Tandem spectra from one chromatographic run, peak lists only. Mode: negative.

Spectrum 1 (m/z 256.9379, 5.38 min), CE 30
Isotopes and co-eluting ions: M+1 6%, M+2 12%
mz	59.0140	60.9933	114.9777	158.9588
Height	100	7	8	5

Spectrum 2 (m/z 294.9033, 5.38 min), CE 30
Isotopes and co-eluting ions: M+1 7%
mz	59.0144	98.9488	114.9250	132.9369	170.8965	182.9205	188.9038	238.8615
Height	100	21	8	57	37	14	22	44

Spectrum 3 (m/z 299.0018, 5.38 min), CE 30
mz	59.0152	59.9878	72.9725	98.9485	102.9711	157.0353	198.8916	200.8942	201.0276	236.8596
Height	52	4	6	75	4	29	12	6	23	100

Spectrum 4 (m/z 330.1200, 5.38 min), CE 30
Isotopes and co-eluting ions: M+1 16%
mz	71.0145	183.1221
Height	10	100

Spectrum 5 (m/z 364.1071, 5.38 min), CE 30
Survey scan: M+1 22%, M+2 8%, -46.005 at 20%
mz	89.0238	101.0256	145.0107	146.0187	238.8677
Height	39	42	25	100	96

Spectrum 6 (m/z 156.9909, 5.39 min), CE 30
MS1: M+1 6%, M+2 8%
mz	59.0149
Height	100

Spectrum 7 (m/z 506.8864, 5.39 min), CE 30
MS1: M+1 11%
mz	156.9901
Height	100

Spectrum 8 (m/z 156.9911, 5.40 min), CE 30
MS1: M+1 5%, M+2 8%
mz	59.0153
Height	100

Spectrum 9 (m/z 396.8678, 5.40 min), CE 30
mz	59.0150	98.9511	198.8954	201.0249	236.8602	254.8690
Height	6	2	2	8	100	4

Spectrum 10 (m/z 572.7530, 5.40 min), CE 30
mz	236.8702	278.9347	374.7650	374.7847	376.7727	430.7349	430.7513
Height	6	34	56	16	100	26	68

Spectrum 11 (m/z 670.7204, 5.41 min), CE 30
mz	376.7829	430.7377	472.7533	474.7228	474.7725	528.7127
Height	12	100	14	25	27	36

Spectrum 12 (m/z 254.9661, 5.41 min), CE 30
mz	59.0149
Height	100

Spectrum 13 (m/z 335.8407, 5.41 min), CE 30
mz	59.0126	60.9934	72.9702	115.0425	116.9590	140.9960	237.8626
Height	21	11	23	29	100	13	42

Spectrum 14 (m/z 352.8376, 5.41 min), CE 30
mz	59.0140	156.9926	198.8974
Height	100	9	7

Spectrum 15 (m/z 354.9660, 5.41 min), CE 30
mz	59.0142	60.9931	114.9807	156.9898	158.9609	159.0141
Height	100	2	10	10	7	6

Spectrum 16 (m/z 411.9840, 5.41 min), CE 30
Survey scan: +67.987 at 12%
mz	141.0652
Height	100

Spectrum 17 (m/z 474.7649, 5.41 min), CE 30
mz	59.0139	141.0206	180.9490	236.8620	238.1235	238.8625	320.8359	374.7693	376.7841
Height	4	6	6	46	10	32	9	100	15

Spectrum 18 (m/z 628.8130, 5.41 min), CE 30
mz	236.8617	334.8383	374.7657	432.7326	432.8006	432.8223	504.7594
Height	23	100	6	12	20	34	17

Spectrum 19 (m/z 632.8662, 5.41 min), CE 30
mz	156.9984	236.8475	240.9599	278.9295	334.8344	336.7972	336.8340	338.9162	338.9387	374.7718	376.9076	392.7666	392.7961	434.8018	446.7038	472.7542
Height	11	9	14	10	8	3	8	5	27	96	13	6	32	12	15	100

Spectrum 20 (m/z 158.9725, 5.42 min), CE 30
mz	59.0149	60.9944	61.0194
Height	100	18	4

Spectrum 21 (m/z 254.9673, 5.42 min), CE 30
mz	59.0142
Height	100

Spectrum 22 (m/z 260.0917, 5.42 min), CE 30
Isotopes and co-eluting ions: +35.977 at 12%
mz	59.0141	60.0186	60.9932	73.0413	96.0069	114.0195	115.0553
Height	100	71	79	33	28	82	62

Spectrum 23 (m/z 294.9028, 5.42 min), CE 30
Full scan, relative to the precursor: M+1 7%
mz	59.0146	114.9221	132.9395	170.8931	188.8924
Height	100	4	6	11	6

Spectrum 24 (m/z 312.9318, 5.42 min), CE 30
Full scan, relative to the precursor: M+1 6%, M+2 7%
mz	59.0132	116.9501	153.0068
Height	100	83	57

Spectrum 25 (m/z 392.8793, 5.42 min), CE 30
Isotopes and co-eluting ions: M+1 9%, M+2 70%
mz	59.0140	156.9892	188.9052	230.9147	236.8544	238.8629	286.8782
Height	100	45	5	4	13	13	6

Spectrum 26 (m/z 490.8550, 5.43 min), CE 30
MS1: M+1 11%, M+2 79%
mz	59.0145	116.9582	156.9874	196.9243	236.8657	294.8307	294.9013	328.8839	336.8565	366.8376	366.8573
Height	56	2	100	3	21	7	70	18	4	7	17

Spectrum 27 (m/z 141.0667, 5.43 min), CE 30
mz	59.0146
Height	100

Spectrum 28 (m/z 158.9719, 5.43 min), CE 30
mz	59.0139	60.9935
Height	100	16

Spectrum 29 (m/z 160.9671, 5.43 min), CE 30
mz	59.0143	60.9931	72.9684
Height	20	100	14

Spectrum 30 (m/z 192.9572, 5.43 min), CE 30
mz	76.9693	94.9786
Height	83	100

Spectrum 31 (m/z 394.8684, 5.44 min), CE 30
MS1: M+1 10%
mz	59.0144	100.9727	114.9741	141.0152	156.9873	198.8955	198.9481	252.8397	252.8947	270.8506
Height	100	6	5	2	39	11	4	4	10	9

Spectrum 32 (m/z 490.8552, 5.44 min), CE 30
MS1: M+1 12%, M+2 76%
mz	59.0153	156.9892	236.8562	238.8603	252.8442	294.8985	336.8024	336.8284	366.8483
Height	41	100	8	8	7	34	6	11	4

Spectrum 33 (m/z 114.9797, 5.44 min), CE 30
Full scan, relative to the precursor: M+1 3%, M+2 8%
mz	59.0155	75.9648
Height	100	4

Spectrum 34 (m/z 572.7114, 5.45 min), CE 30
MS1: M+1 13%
mz	236.8726	278.9286	320.8323	374.7739	376.7728	376.9138	430.7328	472.7582	474.7267	510.7091
Height	7	19	11	100	66	9	46	7	10	7

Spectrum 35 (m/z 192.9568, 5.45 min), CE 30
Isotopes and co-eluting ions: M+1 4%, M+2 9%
mz	59.0182	76.9713	94.9804
Height	13	100	24

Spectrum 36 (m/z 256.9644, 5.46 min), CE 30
mz	59.0143	60.9937	114.9796
Height	100	11	7

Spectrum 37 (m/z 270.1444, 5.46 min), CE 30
mz	59.0147	169.0586
Height	100	6

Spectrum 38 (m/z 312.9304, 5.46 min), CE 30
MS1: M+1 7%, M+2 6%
mz	59.0147	116.9487	153.0095
Height	100	20	31

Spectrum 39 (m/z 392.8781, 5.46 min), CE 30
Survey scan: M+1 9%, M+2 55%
mz	59.0140	156.9916	230.9132	236.8628	238.8611
Height	100	26	3	3	13

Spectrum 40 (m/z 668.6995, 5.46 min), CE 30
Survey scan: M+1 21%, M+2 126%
mz	374.7670	472.7332	472.7534	514.6888
Height	89	12	100	25

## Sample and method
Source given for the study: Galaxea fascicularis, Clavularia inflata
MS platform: ABI Sciex 6600 TripleTOF
Method: HILIC, negative mode
Treatment: heat stress (33 °C)
Material: whole coral holobiont
Time: 72 h
Sample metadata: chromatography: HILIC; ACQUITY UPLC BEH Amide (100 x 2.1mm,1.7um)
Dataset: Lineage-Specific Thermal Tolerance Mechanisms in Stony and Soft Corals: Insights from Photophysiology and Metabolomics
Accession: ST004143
